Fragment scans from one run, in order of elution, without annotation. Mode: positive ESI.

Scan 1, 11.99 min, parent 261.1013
99.0453 63
105.0357 100
106.0376 60
116.9587 57
143.1051 57
203.0566 51
208.9482 86
224.9346 74
227.1708 51
235.9835 60
251.1239 94
253.0140 60

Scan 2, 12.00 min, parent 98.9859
87.0040 22
90.9491 5
96.0081 25
98.9843 100

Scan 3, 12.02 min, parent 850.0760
246.9187 6
250.9120 6
268.9276 6
274.9796 4
451.9544 7
452.9315 10
472.9486 4
520.7091 5
543.9673 5
545.9603 5
583.9727 7
675.9767 18
698.1972 5
733.6073 5
807.9269 6
808.0015 100
808.9914 22
809.9990 10

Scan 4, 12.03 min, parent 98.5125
80.9712 28
87.0041 100
88.0058 13
90.9481 10
93.0039 12
96.0075 95
97.0082 11

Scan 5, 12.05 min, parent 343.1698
95.0522 4
105.0326 26
131.0870 2
163.0329 2
163.0750 100
164.0754 13
166.8679 2
206.9073 4
212.9835 2
217.0125 2
262.8880 2
278.9609 3
286.9860 3
303.3534 3
312.3731 2
317.3639 3
318.8637 3
327.8503 3

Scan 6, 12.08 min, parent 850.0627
105.0295 4
221.9448 4
227.9250 6
243.9431 4
319.9297 5
434.9371 5
543.9672 9
563.9655 11
587.8495 6
635.9692 4
638.3793 5
655.9471 5
675.9663 17
746.3645 5
785.9199 5
808.0017 100
808.9238 8
809.0347 11

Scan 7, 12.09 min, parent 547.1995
105.0344 5
115.9579 5
133.9751 10
149.0626 6
151.9757 4
233.0782 15
322.9312 5
337.1030 100
338.1069 13
340.9273 4
431.8326 6
471.1494 5
471.8700 4
522.3569 4
525.7354 4
526.0155 6
526.9914 10
527.9852 4

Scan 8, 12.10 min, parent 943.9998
129.0537 8
216.0253 7
317.3771 7
337.1049 27
515.4866 8
568.5614 7
635.3120 7
658.3486 7
680.9849 8
695.6783 8
764.7023 8
797.7651 8
798.1669 9
827.0872 8
847.6022 8
851.0957 10
922.0110 8
943.9955 100

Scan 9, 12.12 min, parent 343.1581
83.0830 3
89.0514 3
105.0333 27
106.0344 2
109.0655 2
129.9473 4
163.0197 3
163.0364 4
163.0746 100
164.0767 11
176.0225 2
206.1090 3
222.1091 3
284.0415 2
303.0847 3
313.8848 2
323.8257 3
328.9292 3

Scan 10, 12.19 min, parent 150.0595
99.0000 7
105.0130 7
105.0334 100
106.0320 8
132.0035 6
143.9492 6
150.0631 59

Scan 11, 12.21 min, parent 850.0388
183.9540 6
227.9280 6
245.9357 14
248.9144 7
451.9510 6
543.9654 7
563.9671 6
627.9700 5
655.9706 7
675.9876 11
692.7561 6
714.5594 6
793.2205 8
807.9997 100
808.9262 6
809.0017 13
810.0295 8
850.0460 28

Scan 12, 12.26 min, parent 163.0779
81.0346 3
105.0325 44
113.9653 3
116.9728 4
136.9858 4
139.9815 11
141.0016 3
154.9612 3
163.0753 100

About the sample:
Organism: Homo sapiens
Mass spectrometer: maXis
Preparation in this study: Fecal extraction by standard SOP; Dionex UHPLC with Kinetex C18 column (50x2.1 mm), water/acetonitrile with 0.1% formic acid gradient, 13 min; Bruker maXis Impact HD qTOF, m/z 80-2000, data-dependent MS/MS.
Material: feces
Title: Danone fermentation study
